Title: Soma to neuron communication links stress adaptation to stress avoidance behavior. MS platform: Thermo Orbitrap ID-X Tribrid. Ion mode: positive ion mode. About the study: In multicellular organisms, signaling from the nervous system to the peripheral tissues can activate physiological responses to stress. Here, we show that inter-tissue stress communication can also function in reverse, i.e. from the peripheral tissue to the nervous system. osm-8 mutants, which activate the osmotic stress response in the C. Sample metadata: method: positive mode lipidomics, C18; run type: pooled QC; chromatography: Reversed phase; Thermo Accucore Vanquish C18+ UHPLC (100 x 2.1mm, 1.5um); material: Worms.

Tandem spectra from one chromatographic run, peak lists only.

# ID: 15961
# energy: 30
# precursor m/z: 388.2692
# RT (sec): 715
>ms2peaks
  88.1121=999
  170.9951=670
  181.8637=762
  353.7754=797

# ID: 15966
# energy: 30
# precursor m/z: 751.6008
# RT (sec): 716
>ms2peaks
  86.0962=24
  184.0731=999

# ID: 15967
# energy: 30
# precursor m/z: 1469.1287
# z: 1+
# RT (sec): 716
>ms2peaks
  184.0730=999
  238.2893=23
  287.8267=25
  482.3252=30
  575.5273=22
  753.6160=95
  1088.6042=30

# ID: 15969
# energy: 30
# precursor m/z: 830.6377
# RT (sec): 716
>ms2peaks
  126.0012=34
  131.0829=37
  145.8684=32
  146.9815=473
  184.0733=999
  207.7720=35
  214.1444=35
  625.5220=69
  647.5001=943
  648.5045=127
  771.4948=298
  773.5765=51

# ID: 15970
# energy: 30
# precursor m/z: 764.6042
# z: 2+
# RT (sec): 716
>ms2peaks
  184.0729=999
  232.6053=229
  325.1849=211
  344.7008=266
  533.8917=230
  592.5320=384
  623.4957=492
  666.7766=225
  729.0032=210
  1049.6771=268

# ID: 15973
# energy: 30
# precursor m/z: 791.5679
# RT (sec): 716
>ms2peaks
  86.0960=228
  162.9549=274
  184.0724=999
  592.5350=298
  732.4999=242

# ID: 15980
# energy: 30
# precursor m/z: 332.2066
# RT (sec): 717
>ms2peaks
  50.7896=799
  61.0408=999
  101.5520=905

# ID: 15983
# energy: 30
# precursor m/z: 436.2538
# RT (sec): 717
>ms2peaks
  72.0440=291
  122.9436=299
  149.0234=999
  183.9938=291
  255.7875=313

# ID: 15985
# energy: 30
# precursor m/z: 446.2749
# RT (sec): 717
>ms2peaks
  52.4478=463
  63.7775=548
  88.1123=999
  93.7951=519
  103.8307=478
  147.2901=478
  307.9890=478

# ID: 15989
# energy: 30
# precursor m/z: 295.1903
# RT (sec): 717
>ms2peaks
  65.0608=917
  72.0725=940
  83.9721=999

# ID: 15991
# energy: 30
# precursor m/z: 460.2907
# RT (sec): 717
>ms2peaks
  52.2668=581
  88.1120=999
  100.3063=622
  193.1004=644

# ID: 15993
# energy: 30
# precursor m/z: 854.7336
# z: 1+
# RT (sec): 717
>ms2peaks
  112.8758=271
  127.0463=249
  184.0735=999
  573.4088=273
  654.5721=286

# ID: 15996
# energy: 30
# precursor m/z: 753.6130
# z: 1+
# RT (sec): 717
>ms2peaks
  86.0963=26
  184.0733=999

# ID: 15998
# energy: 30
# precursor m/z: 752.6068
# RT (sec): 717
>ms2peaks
  86.0963=24
  184.0732=999

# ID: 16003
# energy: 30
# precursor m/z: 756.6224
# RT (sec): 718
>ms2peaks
  81.0699=21
  86.0961=35
  95.0852=26
  184.0519=31
  184.0731=999
  185.0766=318
  186.0777=233
  187.0811=23
  419.3940=21
  601.5179=133
  602.5259=24
  614.5228=37
  615.5233=143

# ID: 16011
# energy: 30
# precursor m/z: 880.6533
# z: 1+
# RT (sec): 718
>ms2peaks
  184.0732=999
  186.2363=31
  188.9978=27
  517.5439=27
  711.0355=29
  822.6005=55

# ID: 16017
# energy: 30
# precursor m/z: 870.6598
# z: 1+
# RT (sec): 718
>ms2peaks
  100.0931=46
  154.1069=45
  184.0730=999
  185.0766=130
  186.0772=62
  289.8830=43

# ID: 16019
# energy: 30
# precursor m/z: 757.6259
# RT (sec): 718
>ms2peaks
  98.0509=37
  184.0731=999
  185.0769=90
  186.0776=90
  602.5256=115
  616.5320=59
  642.2892=46

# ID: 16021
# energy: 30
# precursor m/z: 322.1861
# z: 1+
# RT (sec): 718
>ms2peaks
  56.0067=770
  59.5030=708
  95.0058=779
  117.3532=813
  129.4978=714
  149.0932=999
  238.5805=792
  239.3621=737

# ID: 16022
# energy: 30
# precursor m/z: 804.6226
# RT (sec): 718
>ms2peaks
  184.0732=999
  576.5087=118
  597.9562=112
  742.1511=115

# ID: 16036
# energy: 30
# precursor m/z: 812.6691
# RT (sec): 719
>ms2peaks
  86.0962=34
  124.9995=23
  184.0733=999
  185.0765=231
  186.0775=84

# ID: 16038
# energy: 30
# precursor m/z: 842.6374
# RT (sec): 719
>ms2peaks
  92.0465=63
  184.0731=999
  213.1633=70
  221.1281=63
  312.7342=67
  784.5982=91

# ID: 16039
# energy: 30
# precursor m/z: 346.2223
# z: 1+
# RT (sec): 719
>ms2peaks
  51.8995=820
  77.0136=851
  223.2367=846
  267.1844=999
  341.7776=916

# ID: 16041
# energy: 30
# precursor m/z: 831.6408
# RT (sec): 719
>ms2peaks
  140.8599=28
  146.9816=901
  184.0733=466
  185.0782=55
  199.0311=25
  347.7957=33
  627.5338=242
  648.5040=61
  649.5173=999
  773.5079=370

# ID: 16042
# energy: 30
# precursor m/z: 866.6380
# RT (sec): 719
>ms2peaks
  184.0733=999
  375.0660=146
  668.2131=160
  705.5150=185

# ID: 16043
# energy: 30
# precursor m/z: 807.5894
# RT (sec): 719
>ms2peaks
  86.0966=45
  146.9820=63
  184.0732=999
  591.5391=38
  624.5031=34
  748.4952=22

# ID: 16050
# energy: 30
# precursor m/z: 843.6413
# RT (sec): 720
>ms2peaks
  146.9815=859
  184.0739=387
  235.2375=62
  245.8159=65
  395.1976=60
  427.3571=62
  523.4030=74
  639.5334=210
  661.5173=999
  785.5042=522

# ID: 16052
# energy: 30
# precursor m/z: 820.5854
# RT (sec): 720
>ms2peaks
  184.0730=999
  242.5952=42

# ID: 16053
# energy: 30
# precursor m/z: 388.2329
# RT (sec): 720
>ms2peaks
  53.9782=904
  70.1291=905
  71.3255=849
  74.1431=999
  88.1120=839
  106.5252=839
  174.1410=759

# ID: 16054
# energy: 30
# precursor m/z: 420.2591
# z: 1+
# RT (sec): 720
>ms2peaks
  52.2473=813
  74.8465=808
  95.7609=879
  164.0724=999
  201.5549=882
  208.4924=952
  292.8398=840

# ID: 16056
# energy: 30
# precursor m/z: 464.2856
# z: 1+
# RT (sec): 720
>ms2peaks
  65.1882=812
  101.0727=999
  105.8842=801
  219.8083=819

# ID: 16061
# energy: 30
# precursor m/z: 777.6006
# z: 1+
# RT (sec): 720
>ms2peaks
  109.1012=320
  184.0737=999
  353.3059=463
  637.5217=674
  769.4438=298

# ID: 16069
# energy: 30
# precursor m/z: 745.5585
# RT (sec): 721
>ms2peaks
  86.0965=21
  170.0579=39
  184.0732=999
  575.5078=33
  576.5076=161
  604.5286=60

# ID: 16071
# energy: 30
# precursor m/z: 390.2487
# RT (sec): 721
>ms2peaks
  71.0855=185
  149.0229=999
  187.8187=126
  355.8190=112

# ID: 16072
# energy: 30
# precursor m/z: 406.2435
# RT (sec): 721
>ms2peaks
  69.6128=999
  97.4154=873
  112.6144=851
  115.0772=840
  150.1457=832
  196.7352=888
  265.6974=907

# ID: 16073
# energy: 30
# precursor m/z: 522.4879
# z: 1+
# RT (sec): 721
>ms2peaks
  119.0868=332
  138.0922=313
  197.8377=425
  235.9336=341
  348.0146=308
  522.4905=999

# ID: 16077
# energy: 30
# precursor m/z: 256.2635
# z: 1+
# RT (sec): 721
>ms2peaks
  138.7251=185
  256.2630=999

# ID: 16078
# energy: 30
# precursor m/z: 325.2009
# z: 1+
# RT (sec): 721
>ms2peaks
  65.6705=846
  197.3553=999

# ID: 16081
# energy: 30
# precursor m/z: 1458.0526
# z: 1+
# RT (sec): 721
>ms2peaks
  184.0724=88
  575.5044=935
  576.5105=685
  601.5187=999
  602.5223=822
  678.6835=109

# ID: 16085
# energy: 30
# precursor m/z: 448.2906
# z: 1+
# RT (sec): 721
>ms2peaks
  53.4129=561
  56.5373=789
  57.3349=542
  80.6667=587
  80.7130=591
  88.1121=999
  304.1978=579

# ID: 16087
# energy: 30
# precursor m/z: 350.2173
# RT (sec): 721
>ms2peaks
  57.0587=957
  61.3714=792
  63.8315=999
  96.9430=883
  99.3317=918
  111.1642=920
  126.7707=993

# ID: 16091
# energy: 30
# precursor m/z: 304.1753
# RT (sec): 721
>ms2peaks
  54.5526=999
  60.8403=969
  68.8598=935
  250.9709=999

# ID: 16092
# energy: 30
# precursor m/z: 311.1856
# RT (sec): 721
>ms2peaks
  72.0233=816
  79.0681=999
  124.9126=750
  232.1634=796

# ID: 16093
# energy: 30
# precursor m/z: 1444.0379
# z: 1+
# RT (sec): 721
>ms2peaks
  177.9823=333
  575.5042=572
  587.5078=999
  588.6267=311
  1302.8436=337

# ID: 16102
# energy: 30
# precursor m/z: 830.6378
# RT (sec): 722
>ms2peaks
  102.9170=26
  146.9813=39
  184.0730=999
  602.5170=32
  647.4977=84
  771.4925=34
  772.5847=53

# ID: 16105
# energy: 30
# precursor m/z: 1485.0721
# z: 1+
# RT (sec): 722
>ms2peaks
  184.0734=44
  263.2337=46
  265.2528=58
  371.0378=42
  377.2035=31
  601.5189=999
  602.5225=671
  603.5204=42
  1004.6658=34
  1122.2168=37
  1189.4441=34

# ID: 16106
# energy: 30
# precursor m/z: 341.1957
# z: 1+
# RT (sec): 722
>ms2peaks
  60.9175=966
  71.8587=927
  85.8915=974
  88.4986=932
  95.4379=904
  97.7917=996
  101.2022=958
  117.2041=999

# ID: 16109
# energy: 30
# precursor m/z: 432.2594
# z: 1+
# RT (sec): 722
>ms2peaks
  101.0581=895
  113.0043=999
  178.0393=971
  236.2024=860

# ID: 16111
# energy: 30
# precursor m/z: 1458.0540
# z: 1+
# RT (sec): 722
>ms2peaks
  184.0736=194
  575.5042=646
  576.5091=625
  577.5146=334
  601.5204=549
  602.5239=999
  603.5276=418
  1018.4899=178

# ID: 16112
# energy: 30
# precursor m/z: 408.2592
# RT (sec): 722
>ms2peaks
  50.9810=999
  62.1084=927
  69.0694=924
  103.6567=964
  200.6929=918
  288.9262=855

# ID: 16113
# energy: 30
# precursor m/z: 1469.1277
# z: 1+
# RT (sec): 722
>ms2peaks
  156.8653=225
  184.0732=999
  587.5068=211
  617.9885=297

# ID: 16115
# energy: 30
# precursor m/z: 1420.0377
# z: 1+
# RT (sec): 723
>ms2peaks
  152.8769=220
  162.1183=208
  537.4869=688
  538.4918=560
  563.5025=439
  564.5026=268
  575.5046=428
  601.5212=999
  602.5213=876

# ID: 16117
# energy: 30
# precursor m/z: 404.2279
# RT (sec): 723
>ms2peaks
  53.0521=494
  88.1117=999
  97.0644=494
  173.7317=513

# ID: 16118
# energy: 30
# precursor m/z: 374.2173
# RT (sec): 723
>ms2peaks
  75.0056=811
  120.8226=848
  131.8563=720
  156.2335=999
  192.6393=797
  250.9460=661

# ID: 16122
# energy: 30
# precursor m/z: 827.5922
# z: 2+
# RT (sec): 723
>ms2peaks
  184.0729=999
  185.0772=148
  186.0778=123
  511.9250=92
  1138.4917=105

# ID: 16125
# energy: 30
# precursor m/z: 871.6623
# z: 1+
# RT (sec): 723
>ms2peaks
  119.9023=251
  184.0736=999
  185.0760=300
  319.9673=237
  713.6342=234

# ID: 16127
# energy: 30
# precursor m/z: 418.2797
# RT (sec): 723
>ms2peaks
  53.5053=999
  85.7586=817
  88.1113=995
  152.8861=900
  387.0669=925

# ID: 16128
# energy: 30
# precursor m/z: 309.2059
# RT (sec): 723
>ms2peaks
  53.7037=999
  127.9917=959
  155.5295=984

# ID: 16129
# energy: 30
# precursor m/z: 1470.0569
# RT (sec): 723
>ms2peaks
  184.0735=999
  587.5041=587
  601.5213=907
  809.6907=240
  918.1720=197

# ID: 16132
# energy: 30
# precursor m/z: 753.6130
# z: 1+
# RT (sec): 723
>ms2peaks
  86.0962=26
  184.0733=999
  613.5194=20
